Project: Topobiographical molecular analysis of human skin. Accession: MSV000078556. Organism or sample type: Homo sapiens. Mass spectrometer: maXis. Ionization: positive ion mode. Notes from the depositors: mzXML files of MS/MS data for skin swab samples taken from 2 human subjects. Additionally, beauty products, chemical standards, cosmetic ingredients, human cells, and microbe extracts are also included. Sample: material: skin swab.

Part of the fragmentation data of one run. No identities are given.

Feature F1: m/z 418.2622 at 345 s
107.052, 0.26
133.088, 0.26
136.082, 0.32
173.099, 0.26
176.004, 0.29
191.104, 0.77
207.073, 0.27
209.116, 0.71
273.132, 0.26
277.112, 0.27
284.156, 0.29
318.273, 0.96
363.335, 1.00
401.259, 0.30

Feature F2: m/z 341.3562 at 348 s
95.086, 0.24
105.033, 0.23
123.117, 0.20
127.113, 0.21
147.113, 0.20
152.058, 0.29
153.091, 0.24
163.072, 0.90
164.081, 0.22
296.291, 1.00
297.297, 0.35
327.078, 0.95
339.102, 0.28
339.182, 0.27

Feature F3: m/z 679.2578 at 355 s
245.225, 0.08
301.253, 0.09
317.171, 0.16
335.185, 0.18
337.104, 1.00
338.106, 0.44
353.198, 0.13
357.304, 0.13
365.134, 0.79
366.137, 0.15
371.345, 0.09
505.283, 0.09
658.457, 0.09
668.499, 0.08

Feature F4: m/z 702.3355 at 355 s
105.033, 0.13
163.075, 0.25
164.077, 0.05
343.154, 0.18
344.155, 0.06
365.135, 1.00

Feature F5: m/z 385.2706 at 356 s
138.088, 0.27
147.068, 0.07
187.104, 0.07
196.094, 0.49
197.095, 0.12
256.068, 0.08
263.066, 0.07
271.108, 0.09
282.118, 0.07
322.313, 0.11
351.250, 0.08
368.288, 0.08
383.359, 0.08
385.267, 1.00

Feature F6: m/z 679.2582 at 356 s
105.029, 0.11
157.100, 0.07
225.048, 0.07
320.335, 0.07
337.102, 1.00
337.156, 0.07
338.105, 0.29
339.110, 0.09
339.267, 0.07
365.133, 0.61
366.139, 0.23
493.239, 0.09
651.577, 0.07
677.396, 0.07

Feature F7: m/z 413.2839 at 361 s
95.086, 0.54
113.096, 0.44
121.036, 0.56
128.063, 0.42
137.132, 0.48
176.146, 0.44
178.091, 0.50
203.138, 0.44
310.315, 0.63
329.139, 0.44
331.161, 0.44
381.183, 0.48
395.262, 1.00
411.358, 0.44

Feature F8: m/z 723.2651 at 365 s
365.133, 0.05
381.109, 1.00
382.111, 0.42
383.110, 0.13
384.111, 0.05
721.471, 0.04

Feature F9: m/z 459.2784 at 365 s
105.032, 0.26
107.049, 0.21
119.080, 0.09
135.080, 0.21
158.072, 0.09
163.075, 0.16
191.106, 1.00
192.109, 0.19
235.136, 0.09
253.141, 0.08
309.207, 0.07
323.164, 0.12
338.043, 0.09
414.079, 0.08

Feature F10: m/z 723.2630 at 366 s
117.093, 0.05
233.154, 0.05
245.141, 0.06
252.966, 0.05
343.152, 0.09
365.128, 0.12
379.148, 0.08
380.163, 0.06
381.109, 1.00
382.113, 0.22
383.102, 0.11
466.222, 0.05
514.738, 0.05
721.476, 0.07

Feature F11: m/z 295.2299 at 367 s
107.086, 0.14
109.102, 0.14
121.102, 0.20
147.118, 0.21
149.132, 0.34
151.110, 0.41
197.016, 0.13
207.136, 0.21
231.210, 0.22
249.216, 0.19
257.244, 0.24
277.215, 1.00
278.223, 0.22
293.027, 0.13

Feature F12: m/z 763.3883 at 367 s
146.980, 0.08
221.051, 0.05
321.141, 0.06
365.136, 0.20
421.232, 1.00
422.234, 0.17

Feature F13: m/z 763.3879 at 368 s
221.053, 0.06
321.141, 0.04
365.135, 0.17
417.080, 0.05
421.231, 1.00
422.237, 0.16
423.232, 0.05
437.081, 0.04

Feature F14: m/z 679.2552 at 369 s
133.088, 0.05
174.112, 0.06
221.125, 0.05
259.120, 0.06
284.328, 0.10
311.312, 0.06
337.106, 0.27
338.109, 0.14
339.051, 0.06
365.134, 1.00
366.139, 0.34
367.144, 0.08
646.376, 0.05
665.398, 0.06

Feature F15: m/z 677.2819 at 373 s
298.244, 0.06
335.126, 0.06
365.135, 1.00
366.136, 0.26
367.141, 0.12
675.383, 0.07

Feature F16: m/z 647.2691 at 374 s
245.107, 0.04
335.124, 1.00
336.130, 0.27
337.104, 0.30
365.135, 0.05
639.394, 0.05
644.966, 0.05
645.461, 0.05

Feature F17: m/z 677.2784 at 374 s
174.107, 0.07
255.230, 0.15
269.271, 0.08
303.770, 0.08
321.133, 0.07
337.100, 0.08
365.134, 1.00
366.137, 0.21
367.144, 0.10
496.255, 0.08
633.971, 0.07
661.501, 0.08
675.415, 0.08
675.519, 0.08

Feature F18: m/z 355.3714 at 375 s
107.068, 0.06
123.039, 0.04
129.964, 0.04
147.118, 0.04
165.164, 0.04
267.174, 0.04
309.321, 0.05
310.302, 0.05
324.323, 0.23
325.326, 0.10
338.338, 0.04
339.344, 0.06
353.353, 0.30
355.367, 1.00

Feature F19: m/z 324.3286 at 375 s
109.025, 0.08
123.113, 0.09
129.084, 0.07
135.051, 0.07
151.085, 0.07
247.231, 0.10
249.179, 0.08
257.144, 0.08
267.262, 0.07
285.279, 0.29
286.281, 0.07
302.185, 0.08
303.292, 0.18
324.325, 1.00

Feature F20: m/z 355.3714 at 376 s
131.091, 0.07
183.117, 0.07
242.106, 0.07
265.257, 0.08
304.235, 0.08
323.206, 0.07
324.325, 0.20
324.655, 0.09
325.327, 0.07
331.123, 0.07
331.315, 0.08
338.339, 0.18
353.349, 0.11
355.368, 1.00

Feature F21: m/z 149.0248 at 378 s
91.007, 0.03
105.032, 0.01
121.028, 0.17
122.032, 0.03
130.961, 0.02
133.104, 0.02
138.998, 0.02
147.195, 0.02
149.023, 1.00

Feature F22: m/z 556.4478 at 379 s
115.108, 0.37
139.076, 0.31
143.104, 0.19
173.152, 1.00
227.128, 0.28
227.201, 0.30
231.193, 0.78
232.198, 0.24
243.156, 0.20
255.232, 0.19
371.244, 0.40
539.413, 0.67
540.416, 0.47
545.917, 0.20

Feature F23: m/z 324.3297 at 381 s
107.086, 0.49
110.059, 0.47
115.111, 0.49
129.068, 0.45
135.049, 0.51
163.144, 0.47
181.158, 0.49
221.184, 0.45
266.262, 0.47
267.269, 0.57
285.278, 1.00
296.287, 0.45
303.287, 0.83
308.223, 0.49

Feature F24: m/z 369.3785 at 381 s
95.090, 0.01
107.049, 0.01
109.106, 0.01
265.241, 0.01
268.267, 0.01
278.215, 0.01
295.087, 0.01
324.325, 0.13
325.328, 0.03
334.156, 0.01
345.206, 0.01
367.140, 0.01
367.688, 0.01
369.383, 1.00

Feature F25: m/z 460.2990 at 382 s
121.065, 0.14
129.973, 0.08
133.083, 0.14
166.093, 0.08
177.118, 0.08
195.119, 0.11
246.225, 0.08
253.146, 0.09
299.169, 0.08
327.301, 0.08
363.309, 1.00
364.313, 0.29
457.327, 0.11
458.774, 0.08

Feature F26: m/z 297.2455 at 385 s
131.084, 0.21
137.130, 0.29
149.133, 0.17
153.091, 0.17
153.126, 0.97
161.094, 0.56
233.224, 0.39
251.235, 0.36
252.238, 0.16
257.246, 0.50
261.220, 0.26
275.261, 0.19
279.229, 1.00
280.234, 0.25

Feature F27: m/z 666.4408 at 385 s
97.101, 0.05
124.998, 0.14
184.072, 0.69
185.076, 0.09
221.141, 0.09
229.788, 0.07
255.230, 0.08
283.264, 0.06
319.224, 0.06
339.153, 0.06
365.129, 0.08
455.209, 0.06
512.283, 0.06
666.432, 1.00

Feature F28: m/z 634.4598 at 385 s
133.086, 0.11
221.140, 0.19
241.123, 0.11
269.246, 0.11
319.228, 0.25
323.251, 0.13
337.106, 0.18
337.222, 0.17
339.165, 0.13
359.224, 0.11
371.204, 0.12
617.424, 0.38
618.426, 0.11
634.451, 1.00

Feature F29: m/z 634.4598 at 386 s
131.070, 0.10
177.112, 0.11
199.094, 0.08
255.225, 0.12
266.158, 0.14
319.226, 0.11
335.253, 0.11
337.114, 0.15
339.161, 0.11
342.196, 0.08
543.395, 0.09
617.427, 0.26
618.420, 0.16
634.451, 1.00

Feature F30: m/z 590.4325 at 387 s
99.045, 0.05
147.080, 0.06
195.115, 0.05
237.115, 0.05
249.154, 0.05
283.182, 0.09
308.697, 0.05
447.258, 0.05
553.330, 0.05
567.672, 0.05
573.395, 0.46
574.408, 0.15
587.399, 0.08
590.425, 1.00

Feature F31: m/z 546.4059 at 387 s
133.085, 0.41
135.079, 0.14
221.143, 0.26
253.213, 0.14
283.168, 0.16
291.227, 0.22
335.260, 0.20
343.221, 0.27
359.201, 0.17
403.238, 0.15
404.237, 0.27
529.375, 1.00
530.376, 0.35
546.400, 0.86

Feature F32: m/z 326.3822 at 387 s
95.083, 0.18
98.983, 0.16
103.076, 0.17
114.128, 0.14
141.116, 0.16
155.142, 0.16
187.934, 0.14
197.187, 0.15
285.162, 0.14
285.278, 1.00
286.277, 0.24
303.290, 0.14
304.291, 0.15
324.326, 0.29

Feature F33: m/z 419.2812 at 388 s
105.031, 0.29
109.100, 0.16
111.117, 0.17
146.090, 0.14
149.025, 0.20
155.151, 0.16
163.076, 1.00
171.114, 0.14
183.106, 0.16
265.089, 0.19
273.155, 0.18
306.907, 0.15
377.319, 0.16
397.248, 0.16

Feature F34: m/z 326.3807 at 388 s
121.067, 0.08
147.117, 0.09
165.126, 0.08
166.006, 0.07
169.122, 0.08
183.098, 0.14
189.020, 0.07
201.182, 0.07
203.181, 0.09
267.139, 0.07
267.268, 0.09
285.277, 0.39
303.292, 0.10
326.378, 1.00

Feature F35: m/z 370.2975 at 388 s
106.048, 0.11
121.067, 0.19
122.069, 0.12
165.090, 0.13
210.033, 0.11
227.125, 1.00
228.130, 0.29
277.155, 0.11
284.297, 0.12
285.018, 0.12
324.325, 0.98
325.327, 0.18
326.262, 0.11
345.219, 0.13

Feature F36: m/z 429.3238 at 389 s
109.062, 0.26
139.116, 0.18
166.013, 0.15
241.179, 0.19
275.186, 0.18
285.182, 0.19
297.181, 0.15
298.275, 0.16
311.181, 0.15
311.293, 0.66
324.323, 1.00
325.328, 0.18
427.285, 0.28
427.392, 0.16

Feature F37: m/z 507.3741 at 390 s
95.082, 0.09
133.086, 0.09
177.113, 0.09
407.331, 0.12
417.235, 0.08
425.362, 0.11
429.316, 1.00
430.319, 0.44
498.856, 0.37
499.354, 0.18
499.860, 0.17
501.336, 0.15
501.837, 0.10
505.859, 0.14

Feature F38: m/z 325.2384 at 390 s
96.935, 0.33
113.960, 0.30
120.089, 0.33
157.965, 0.32
217.126, 0.32
236.060, 0.37
242.153, 0.32
251.233, 0.32
254.204, 0.32
265.144, 0.51
285.276, 1.00
286.273, 0.33
303.288, 0.66
305.248, 0.32

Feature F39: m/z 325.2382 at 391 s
113.142, 0.07
114.966, 0.08
123.106, 0.08
159.978, 0.08
173.130, 0.07
182.000, 0.07
214.028, 0.13
217.036, 0.10
245.048, 0.07
265.248, 0.08
285.278, 0.35
303.284, 0.11
323.250, 0.11
325.234, 1.00

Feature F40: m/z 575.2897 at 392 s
131.007, 0.01
133.084, 0.02
142.937, 0.05
163.071, 0.04
195.061, 0.01
243.117, 0.01
287.148, 0.01
455.331, 0.05
456.340, 0.02
471.328, 0.03
494.299, 0.02
496.420, 0.02
573.395, 0.02
575.283, 1.00

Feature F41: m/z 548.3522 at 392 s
239.156, 0.09
259.176, 0.10
283.173, 0.17
451.361, 1.00
452.368, 0.26
468.387, 0.87
469.391, 0.24
473.340, 0.10
507.305, 0.12
529.375, 0.16
530.372, 0.10
545.338, 0.09
546.380, 0.20
548.351, 0.11

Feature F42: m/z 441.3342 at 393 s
127.145, 0.14
133.084, 0.31
177.111, 0.13
252.175, 0.21
309.108, 0.36
340.211, 0.14
351.202, 0.16
351.700, 0.17
432.815, 0.79
433.318, 0.55
433.820, 0.15
435.291, 1.00
435.794, 0.21
439.382, 0.16

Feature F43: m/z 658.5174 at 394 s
109.102, 0.16
137.141, 0.10
183.214, 0.10
190.118, 0.11
269.247, 0.25
282.251, 0.10
309.179, 0.11
365.134, 0.16
459.278, 0.12
638.023, 0.10
641.482, 0.12
642.481, 0.14
656.480, 0.14
658.508, 1.00

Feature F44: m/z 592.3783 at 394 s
133.084, 0.10
249.120, 0.06
253.146, 0.08
301.269, 0.07
327.203, 0.10
495.385, 0.22
496.390, 0.17
503.327, 0.06
512.413, 1.00
513.419, 0.22
514.417, 0.13
560.861, 0.06
577.763, 0.06
589.380, 0.06

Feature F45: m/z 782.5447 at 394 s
109.102, 0.44
188.103, 0.31
196.144, 0.40
241.040, 0.32
265.170, 0.31
284.260, 0.49
313.195, 0.43
381.129, 0.40
519.454, 0.31
705.252, 0.32
778.580, 0.56
779.578, 1.00
780.541, 0.58
780.593, 0.55

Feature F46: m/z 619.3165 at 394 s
131.007, 0.02
133.087, 0.03
237.069, 0.03
239.083, 0.05
269.240, 0.04
283.261, 0.04
287.147, 0.02
319.220, 0.03
451.302, 0.02
499.364, 0.11
500.363, 0.07
515.351, 0.03
539.412, 0.03
619.309, 1.00

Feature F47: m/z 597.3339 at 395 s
133.087, 0.12
177.109, 0.15
232.129, 0.08
283.260, 0.08
429.705, 0.07
513.426, 0.09
514.420, 0.08
515.418, 0.11
517.258, 0.08
517.369, 1.00
518.371, 0.42
519.374, 0.15
583.448, 0.08
595.383, 0.08

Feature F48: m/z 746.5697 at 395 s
89.064, 0.08
105.033, 0.07
179.127, 0.08
283.266, 0.07
309.190, 0.08
329.268, 0.08
377.199, 0.07
483.365, 0.10
543.379, 0.07
713.448, 0.07
729.534, 0.25
730.540, 0.09
738.987, 0.17
746.562, 1.00

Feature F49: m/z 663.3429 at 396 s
133.083, 0.02
149.020, 0.02
239.086, 0.03
283.264, 0.03
287.145, 0.03
309.126, 0.02
365.134, 0.03
543.385, 0.12
544.387, 0.05
545.388, 0.03
562.395, 0.03
583.387, 0.02
660.521, 0.03
663.336, 1.00

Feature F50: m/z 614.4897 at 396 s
97.029, 0.06
173.153, 0.17
193.109, 0.05
207.050, 0.08
221.138, 0.08
231.194, 0.14
269.248, 0.06
272.252, 0.05
278.792, 0.06
289.235, 0.07
415.246, 0.11
597.455, 0.32
598.457, 0.09
614.482, 1.00

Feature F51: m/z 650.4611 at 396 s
179.119, 0.03
243.157, 0.03
261.219, 0.03
277.178, 0.03
283.263, 0.04
337.104, 0.09
409.273, 0.03
479.272, 0.03
630.470, 0.04
641.381, 0.04
646.499, 0.12
647.505, 0.10
648.928, 0.03
650.452, 1.00

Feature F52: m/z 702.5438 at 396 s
133.084, 0.17
177.110, 0.16
249.117, 0.10
365.143, 0.15
503.296, 0.13
587.407, 0.21
605.421, 1.00
606.427, 0.48
607.427, 0.11
621.396, 0.11
685.510, 0.22
686.509, 0.12
697.433, 0.11
702.536, 0.91

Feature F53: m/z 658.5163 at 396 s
133.087, 0.12
177.111, 0.16
188.106, 0.06
283.262, 0.12
543.378, 0.06
561.397, 0.55
562.403, 0.13
563.401, 0.08
579.367, 0.07
641.482, 0.09
642.485, 0.10
643.492, 0.06
656.481, 0.06
658.510, 1.00

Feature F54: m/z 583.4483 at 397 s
133.085, 1.00
169.194, 0.22
177.112, 0.89
213.220, 0.32
221.137, 0.52
255.227, 0.18
257.246, 0.67
258.245, 0.23
265.162, 0.16
283.168, 0.15
301.273, 0.40
309.185, 0.22
353.218, 0.16
415.254, 0.30

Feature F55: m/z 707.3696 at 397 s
177.111, 0.06
239.087, 0.06
283.262, 0.07
365.132, 0.11
587.414, 0.56
588.413, 0.19
589.406, 0.08
605.424, 0.12
606.426, 0.14
607.427, 0.19
627.457, 0.11
703.533, 0.10
704.548, 0.09
707.361, 1.00

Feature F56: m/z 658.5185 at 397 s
133.087, 0.07
145.066, 0.07
190.049, 0.07
221.136, 0.17
251.807, 0.07
265.160, 0.07
283.263, 0.15
365.136, 0.06
561.393, 0.50
562.394, 0.14
563.407, 0.07
641.480, 0.32
642.482, 0.16
658.509, 1.00

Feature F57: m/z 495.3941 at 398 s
133.084, 1.00
177.111, 0.58
178.115, 0.13
210.114, 0.12
213.220, 0.19
221.138, 0.29
239.145, 0.17
257.247, 0.29
258.253, 0.14
301.272, 0.17
327.200, 0.35
407.331, 0.13
451.356, 0.14
484.346, 0.12

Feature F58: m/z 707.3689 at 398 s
133.085, 0.17
201.109, 0.14
221.137, 0.15
283.263, 0.52
361.016, 0.14
365.135, 0.20
407.266, 0.16
587.416, 0.31
588.409, 0.23
606.424, 0.16
627.468, 0.21
703.537, 0.18
704.535, 0.22
707.367, 1.00

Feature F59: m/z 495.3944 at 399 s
133.085, 1.00
144.075, 0.21
169.192, 0.39
177.111, 0.69
221.139, 0.51
239.149, 0.24
257.246, 0.34
265.160, 0.27
301.270, 0.42
302.275, 0.22
327.200, 0.70
328.205, 0.26
395.224, 0.26
451.366, 0.23

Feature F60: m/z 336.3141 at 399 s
99.120, 0.05
107.084, 0.04
133.083, 0.20
134.085, 0.07
151.095, 1.00
169.191, 0.06
199.202, 0.04
319.283, 0.53
320.287, 0.17
321.284, 0.05
